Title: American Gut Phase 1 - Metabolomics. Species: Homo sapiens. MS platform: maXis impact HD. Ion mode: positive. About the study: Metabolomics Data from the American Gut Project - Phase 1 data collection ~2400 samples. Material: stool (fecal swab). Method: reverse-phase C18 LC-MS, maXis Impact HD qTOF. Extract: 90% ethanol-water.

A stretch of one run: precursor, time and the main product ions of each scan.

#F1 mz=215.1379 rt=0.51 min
105.069:7 110.057:7 116.071:18 126.976:8 146.949:7 180.999:9 181.041:9 196.099:10 213.017:7 215.141:100

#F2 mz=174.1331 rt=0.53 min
113.104:3 114.090:100 115.091:18 131.090:5 131.116:76 132.002:4 132.119:30 150.011:5 167.952:6 170.968:7 174.130:18

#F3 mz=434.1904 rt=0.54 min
99.093:6 144.016:4 169.093:6 201.067:7 222.068:5 229.043:4 240.165:5 257.198:5 266.100:4 287.092:4 304.110:7 323.153:11 392.183:4 434.188:100

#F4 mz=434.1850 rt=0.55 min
169.096:36 201.071:15 215.088:6 234.070:4 240.175:6 257.192:11 267.176:4 272.143:5 274.030:4 308.208:5 347.163:6 352.891:5 392.179:7 434.189:100

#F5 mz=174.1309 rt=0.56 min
113.101:4 114.090:100 115.093:19 131.117:51 132.122:13 133.122:4 155.117:3 174.133:18

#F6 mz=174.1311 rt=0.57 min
114.091:100 115.093:5 131.116:80 132.118:8 150.013:3 151.015:4 174.127:16

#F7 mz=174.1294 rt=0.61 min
88.013:3 113.106:10 114.090:100 114.117:5 114.969:3 115.094:12 122.016:4 131.116:99 131.927:5 132.122:11 137.962:3 156.120:3 174.129:23

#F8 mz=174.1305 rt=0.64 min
113.110:6 114.091:100 115.088:4 116.094:3 131.116:79 132.119:8 150.014:6 174.128:10

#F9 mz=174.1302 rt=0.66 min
113.106:3 114.089:100 115.093:8 131.116:62 132.118:9 155.118:6

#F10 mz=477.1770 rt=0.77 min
85.030:8 133.062:11 217.101:16 242.094:15 245.060:12 246.069:12 258.070:25 270.169:12 276.079:28 290.883:9 292.024:10 370.399:9 443.193:9 477.173:100

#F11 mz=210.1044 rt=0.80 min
77.057:14 78.061:6 87.043:58 89.058:35 103.037:100 104.042:6 121.046:6 133.084:10 136.172:7 147.081:5 163.095:80 164.096:9 184.096:5 191.090:25

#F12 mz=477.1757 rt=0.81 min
127.999:32 155.997:12 202.104:11 216.140:11 217.108:19 231.086:13 236.081:17 242.095:16 276.074:81 294.090:24 295.090:17 329.186:11 466.146:11 477.180:100

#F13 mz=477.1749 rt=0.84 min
127.999:8 146.012:8 215.148:6 228.054:6 246.067:6 261.033:6 269.034:6 276.075:28 294.083:13 356.127:9 433.017:6 459.169:8 475.161:6 477.175:100

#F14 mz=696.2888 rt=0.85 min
218.070:14 253.067:6 258.066:22 276.076:35 277.082:9 294.083:14 302.820:7 429.155:6 475.160:5 477.175:100 478.173:25 479.180:6 517.075:5 628.547:6

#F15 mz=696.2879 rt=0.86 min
219.000:5 258.059:8 274.033:5 276.074:23 294.090:5 347.112:15 459.139:5 475.173:5 477.175:100 478.182:20 493.144:4 508.505:5 556.130:4 690.979:4

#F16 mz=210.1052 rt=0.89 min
77.057:17 87.042:28 89.059:16 103.037:65 103.072:9 104.037:4 107.069:7 121.047:7 133.081:5 163.095:100 164.093:5 191.090:20 195.116:5 210.106:5

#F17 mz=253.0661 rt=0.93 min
103.034:10 104.104:9 106.066:9 111.087:10 120.025:9 123.055:16 133.031:11 165.051:9 189.899:9 201.016:10 226.948:10 234.146:11 234.952:9 253.064:100

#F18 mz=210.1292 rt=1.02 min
84.043:44 89.061:76 167.017:41 186.985:27 199.933:49 210.128:100

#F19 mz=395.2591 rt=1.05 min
97.104:13 141.971:10 179.013:8 209.126:100 210.133:10 221.951:9 239.131:9 269.951:9 277.962:11 295.132:8 315.182:9 329.172:9 336.988:10 353.085:8

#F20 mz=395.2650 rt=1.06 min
140.068:7 169.193:7 202.859:7 209.125:100 209.767:7 210.127:14 211.964:7 283.860:7 295.830:7 317.912:10 329.166:8 334.355:11 347.196:12 377.240:8

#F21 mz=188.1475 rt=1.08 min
86.057:11 86.094:10 113.966:14 114.089:71 126.969:9 128.069:9 128.105:69 131.115:100 136.953:12 145.132:62 145.932:10 163.941:13 181.960:12 188.146:25

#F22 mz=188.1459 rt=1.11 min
86.095:34 105.935:12 114.089:32 115.091:12 118.941:8 127.120:9 128.105:74 131.117:100 132.120:21 136.936:8 145.133:43 159.968:11 163.937:18 188.148:33

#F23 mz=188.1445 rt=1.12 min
86.094:17 105.935:9 114.091:72 127.093:10 128.105:100 131.116:90 145.132:69 145.928:12 146.958:17 147.959:10 163.940:10 169.136:11 181.944:11 188.143:19

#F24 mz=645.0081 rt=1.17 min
187.028:74 281.912:46 284.993:46 367.286:41 425.982:39 463.883:46 528.514:59 553.023:39 561.313:39 568.455:100 601.174:39 613.840:39 643.002:61 645.004:83

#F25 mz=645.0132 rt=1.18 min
197.038:62 268.867:54 339.219:59 393.685:54 440.858:81 456.993:65 460.114:65 475.127:76 524.897:54 560.926:68 570.915:92 573.991:100 592.776:73 625.774:57

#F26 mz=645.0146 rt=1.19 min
225.011:68 323.100:56 401.459:76 406.000:91 422.846:53 425.999:53 439.930:100 446.813:59 460.091:65 524.142:97 538.947:76 567.741:62 597.161:59 622.010:91

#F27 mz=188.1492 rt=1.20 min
86.095:53 87.093:9 106.978:12 114.096:16 128.105:100 128.950:11 145.133:81 145.927:9 146.138:18 149.060:10 169.130:13 170.116:9 170.137:9 181.954:20

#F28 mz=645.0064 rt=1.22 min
242.896:48 256.158:69 277.901:34 289.087:37 316.839:48 366.923:44 370.112:47 384.895:52 424.817:31 541.248:37 541.978:44 569.103:52 606.637:42 645.014:100

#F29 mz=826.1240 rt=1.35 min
184.092:8 188.067:28 189.969:13 205.094:11 262.058:10 296.084:8 333.972:8 424.993:8 524.895:8 540.014:10 554.165:8 622.019:100 623.035:22 698.692:9

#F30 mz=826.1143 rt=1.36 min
167.939:9 183.101:12 188.071:41 204.974:8 205.099:46 245.946:7 288.933:10 331.947:8 540.000:14 542.195:10 622.028:100 623.021:13 637.003:8 763.530:8

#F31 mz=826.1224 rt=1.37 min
147.953:6 188.068:29 204.896:6 204.978:7 205.091:22 247.962:6 286.168:7 320.942:7 456.941:7 457.988:8 475.990:7 622.031:100 623.036:12 624.031:10

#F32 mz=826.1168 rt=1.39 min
146.060:7 188.070:10 204.974:6 205.099:29 269.940:4 291.964:4 349.342:8 413.974:4 475.996:6 540.005:4 576.687:4 622.026:100 623.036:10 624.037:4

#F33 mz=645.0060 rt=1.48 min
198.976:39 227.076:70 256.879:29 334.964:32 347.822:38 355.837:49 364.000:35 381.058:32 438.150:28 497.553:43 518.715:36 622.833:29 629.238:30 645.006:100

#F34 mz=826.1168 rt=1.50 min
188.070:8 205.096:41 206.097:6 395.955:3 413.972:3 477.992:5 540.009:8 622.029:100 623.030:19 624.033:6

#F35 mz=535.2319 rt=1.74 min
160.063:4 248.936:4 261.130:28 262.132:3 269.039:4 297.091:100 298.099:17 345.103:3 374.160:3

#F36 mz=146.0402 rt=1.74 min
113.033:19 120.024:11 126.042:60 132.042:8 133.013:8 134.042:17 146.040:100

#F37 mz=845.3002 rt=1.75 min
207.047:5 246.019:5 297.091:100 303.041:5 337.024:5 528.491:6 541.942:6 571.189:30 572.190:5 575.570:6 577.125:7 644.008:16 652.818:6 845.300:16

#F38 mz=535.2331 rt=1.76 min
261.131:14 281.150:4 297.089:100 298.098:16 299.097:5

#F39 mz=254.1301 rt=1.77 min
87.042:16 89.058:100 103.038:79 121.085:28 131.068:28 133.084:71 147.064:8 151.094:7 163.095:7 177.111:10 207.122:53 208.120:7 235.116:21 239.149:59

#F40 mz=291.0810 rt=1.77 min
231.084:7 232.085:3 289.087:100

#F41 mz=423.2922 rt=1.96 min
162.071:8 177.056:9 185.871:11 190.979:8 222.969:9 223.139:100 227.992:9 251.893:9 255.911:13 274.094:12 279.023:8 322.068:10 403.186:8 418.926:9

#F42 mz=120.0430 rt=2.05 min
77.003:2 78.983:3 92.047:12 120.044:100

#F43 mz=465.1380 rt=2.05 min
134.096:9 226.798:9 256.886:7 261.985:9 302.877:8 319.092:8 405.070:7 407.824:12 413.663:8 424.083:11 427.229:8 439.948:8 462.237:10 465.136:100

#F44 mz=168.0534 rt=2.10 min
83.046:6 120.022:9 120.080:6 125.981:6 126.045:13 127.006:4 135.049:6 139.049:35 140.039:7 146.039:8 147.038:6 148.056:13 149.948:9 168.053:100

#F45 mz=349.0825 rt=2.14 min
195.055:8 203.059:5 205.015:3 221.070:20 239.077:4 243.105:4 247.082:5 249.047:7 262.010:5 265.098:4 291.077:10 293.068:10 338.681:3 349.082:100

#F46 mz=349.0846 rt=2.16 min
116.009:3 151.029:4 163.033:5 177.043:7 187.021:4 195.055:7 205.016:3 221.070:6 233.068:8 247.091:3 265.053:4 291.078:14 297.127:3 349.085:100

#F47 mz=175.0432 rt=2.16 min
87.042:4 89.002:3 107.012:3 123.982:3 126.045:12 133.014:4 133.032:8 142.036:4 146.042:35 151.025:2 154.026:2 155.045:39 163.026:3 175.043:100

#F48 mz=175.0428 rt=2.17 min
108.034:4 117.039:6 119.033:3 120.021:8 126.042:14 133.033:12 134.016:3 138.037:3 146.042:29 150.990:3 155.046:22 163.024:5 169.033:3 175.043:100

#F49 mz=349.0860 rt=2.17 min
156.991:3 159.031:3 177.041:5 195.052:6 207.052:3 219.054:3 221.071:6 241.110:2 263.059:3 265.100:3 276.139:3 291.072:7 347.157:3 349.086:100

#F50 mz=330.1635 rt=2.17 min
87.042:11 103.038:100 103.073:13 147.064:15 163.096:10 191.089:25 209.103:8 235.114:14 265.126:63 266.130:14 275.110:36 311.132:53 312.136:11 328.160:9

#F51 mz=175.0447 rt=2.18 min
84.958:2 98.006:2 124.075:3 126.041:3 133.032:11 143.068:3 146.042:21 147.030:4 150.970:2 153.952:3 155.046:25 159.033:2 161.046:6 175.043:100

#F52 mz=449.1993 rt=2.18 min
113.094:6 131.085:9 131.115:6 189.087:8 207.105:6 209.140:7 211.097:7 245.099:7 280.032:6 299.146:7 333.117:8 354.149:6 447.232:16 449.198:100

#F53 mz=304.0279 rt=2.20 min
113.057:76 117.052:93 130.059:81 130.106:100 143.074:71 144.987:64 155.104:76 164.015:67 195.099:88 222.900:67 243.992:69 256.032:79 257.029:76 263.116:71

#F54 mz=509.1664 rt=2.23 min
131.085:5 161.064:7 186.090:5 195.063:4 239.088:4 239.124:5 250.027:6 265.095:5 277.960:5 419.193:4 458.880:5 465.821:7 507.658:6 509.166:100

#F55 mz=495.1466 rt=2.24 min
121.083:5 127.008:5 139.053:8 239.085:12 298.117:5 319.685:5 353.694:5 375.127:5 375.192:20 376.207:6 380.107:6 413.148:6 416.191:5 495.148:100

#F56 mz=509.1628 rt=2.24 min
157.078:5 195.059:7 198.081:6 198.164:6 199.091:7 225.980:5 246.160:5 272.064:5 279.136:5 349.168:5 476.179:7 507.146:5 507.216:5 509.165:100

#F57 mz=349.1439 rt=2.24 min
109.067:10 132.982:11 140.062:10 149.026:10 157.070:12 201.018:11 208.013:13 261.128:49 262.137:12 269.987:14 275.098:10 291.140:12 347.161:15 349.149:100

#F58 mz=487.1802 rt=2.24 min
120.074:11 229.156:34 241.093:11 249.132:11 259.106:13 277.101:11 347.166:14 393.207:100 394.178:11 395.208:25 409.110:12 410.172:15 471.210:11 487.181:63

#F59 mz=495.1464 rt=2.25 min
133.065:5 155.068:4 199.086:4 203.116:4 267.104:4 275.127:5 299.059:4 320.118:4 375.197:15 376.196:6 396.237:4 492.198:5 493.230:11 495.146:100

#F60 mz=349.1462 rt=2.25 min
141.075:6 145.030:6 187.103:8 235.054:8 251.083:7 260.212:10 261.132:37 267.088:10 275.115:12 291.137:16 331.129:7 333.143:10 347.012:7 349.147:100

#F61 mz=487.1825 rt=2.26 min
188.105:8 233.069:10 247.078:8 355.004:8 361.183:9 363.070:13 393.211:100 394.218:15 395.207:9 407.196:18 408.208:8 409.185:15 446.407:10 487.178:37

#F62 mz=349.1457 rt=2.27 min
86.034:6 114.110:7 147.039:8 206.104:7 208.036:6 214.077:6 217.104:15 235.086:6 244.171:7 261.129:14 290.150:6 314.181:10 338.121:7 349.146:100

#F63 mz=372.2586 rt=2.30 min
89.060:31 133.084:21 167.998:10 173.060:11 177.108:10 213.067:9 229.122:25 256.067:20 327.198:100 328.207:35 351.155:18 352.170:9 370.201:14 372.259:95

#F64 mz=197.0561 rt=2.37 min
107.018:3 111.022:3 126.043:10 130.046:3 133.031:4 137.037:3 139.050:5 146.043:4 148.056:6 155.047:8 168.053:23 174.052:4 189.049:3 197.056:100

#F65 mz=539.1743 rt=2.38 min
128.110:3 141.057:5 168.108:4 175.096:4 185.933:5 419.220:11 430.195:4 437.239:10 438.732:4 439.234:4 449.686:4 521.244:3 537.245:6 539.174:100

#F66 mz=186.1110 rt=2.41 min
100.042:4 107.044:5 111.081:6 118.941:5 122.104:4 135.942:4 140.104:15 143.953:4 153.081:3 163.109:9 163.936:4 168.100:100 169.110:6 186.112:47

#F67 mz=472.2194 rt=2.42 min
100.019:21 102.016:10 133.083:15 146.027:100 147.022:14 177.110:9 180.070:12 184.091:14 229.146:9 237.027:11 330.096:9 409.261:12 418.742:11 472.221:93

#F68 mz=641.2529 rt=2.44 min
89.059:21 133.085:25 156.010:14 177.111:10 271.030:16 371.227:100 372.231:18

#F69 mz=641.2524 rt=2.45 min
89.059:17 133.085:25 156.010:11 177.111:11 271.031:14 371.227:100 372.231:18 373.230:3

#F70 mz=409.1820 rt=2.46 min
349.182:11 407.188:100 409.186:15

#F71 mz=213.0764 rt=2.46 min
121.027:11 124.074:18 137.040:11 138.031:24 139.051:48 146.041:15 147.038:47 148.055:11 161.064:35 177.044:18 182.058:17 183.077:41 190.071:12 213.076:100

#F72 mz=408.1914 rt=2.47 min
349.182:52 350.185:9 408.191:100

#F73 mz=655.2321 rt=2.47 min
89.058:10 103.037:15 131.069:4 133.085:13 147.064:3 156.011:20 177.110:7 191.094:4 271.031:29 272.032:4 385.206:100 386.209:15 387.213:4

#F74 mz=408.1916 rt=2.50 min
349.182:57 350.186:8 408.191:100

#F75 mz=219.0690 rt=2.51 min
91.926:2 117.038:2 139.050:2 140.048:2 146.040:10 148.055:5 155.045:4 159.048:3 161.063:9 168.053:13 169.057:2 181.063:3 190.067:34 219.069:100

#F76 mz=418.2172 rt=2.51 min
87.042:10 103.038:100 133.086:9 147.063:23 191.090:25 235.116:20 279.143:11 305.156:10 323.171:10 353.180:43 363.162:77 399.185:65 400.189:12 416.212:40

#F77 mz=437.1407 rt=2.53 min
155.121:2 163.031:2 174.001:2 189.043:3 207.055:2 221.067:4 233.070:3 265.097:5 349.184:3 375.164:3 379.127:6 435.143:3 435.222:11 437.138:100

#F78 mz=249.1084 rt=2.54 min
91.052:7 111.079:7 121.062:9 129.088:7 132.008:8 136.076:8 151.996:7 153.995:7 172.115:7 189.119:8 231.097:8 238.103:8 239.112:16 249.108:100

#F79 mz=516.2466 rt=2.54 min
100.019:23 146.025:57 151.034:6 184.003:7 233.031:6 249.124:6 273.116:6 302.155:7 312.973:7 365.079:6 371.224:20 513.192:14 514.275:10 516.244:100

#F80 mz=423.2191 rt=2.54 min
363.162:16 364.163:4 421.168:100 423.217:4

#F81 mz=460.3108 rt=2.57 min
89.060:10 133.085:18 175.055:4 177.110:9 193.062:12 195.060:8 227.112:4 251.071:5 283.174:4 415.254:56 416.257:10 439.214:8 440.219:4 460.310:100

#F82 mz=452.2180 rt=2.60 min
393.209:68 394.212:12 395.214:3 452.218:100

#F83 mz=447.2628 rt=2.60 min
87.043:10 89.058:22 103.037:41 131.069:6 133.084:29 147.064:6 177.111:16 191.090:8 235.116:7 383.228:6 393.208:19 429.233:100 430.236:24 447.263:11

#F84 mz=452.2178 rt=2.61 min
393.209:53 394.212:10 452.218:100

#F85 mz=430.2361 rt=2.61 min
87.043:20 89.058:77 103.038:100 131.069:13 133.084:98 147.064:20 175.096:13 177.111:42 191.090:20 221.138:13 235.116:15 383.227:9 415.253:51 430.235:16

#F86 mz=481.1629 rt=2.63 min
163.027:2 177.042:2 189.044:2 207.054:2 221.069:2 233.067:3 251.078:4 291.110:2 379.128:2 423.152:8 424.161:3 437.171:2 479.242:2 481.162:100

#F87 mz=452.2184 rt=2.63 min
393.209:55 394.211:10 452.218:100

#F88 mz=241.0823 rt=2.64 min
126.040:10 139.052:26 145.019:9 146.041:26 155.043:13 161.065:34 168.054:26 181.039:11 181.060:22 183.075:17 190.066:23 207.052:9 212.080:15 241.082:100

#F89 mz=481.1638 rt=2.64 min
87.043:2 89.058:2 133.018:2 207.052:2 233.072:2 251.079:3 265.092:2 291.112:2 322.130:2 393.206:3 423.153:10 478.226:2 479.246:9 481.163:100

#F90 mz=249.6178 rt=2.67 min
139.051:23 145.016:24 161.064:48 163.026:40 181.039:11 183.074:25 189.043:37 205.090:51 207.053:56 208.056:15 218.100:11 225.058:11 227.102:100 233.068:36

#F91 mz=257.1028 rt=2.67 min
89.060:14 138.031:10 147.036:44 160.047:16 160.984:14 181.056:8 182.058:25 202.996:9 204.071:8 205.012:33 226.083:9 231.028:8 249.037:20 257.103:100
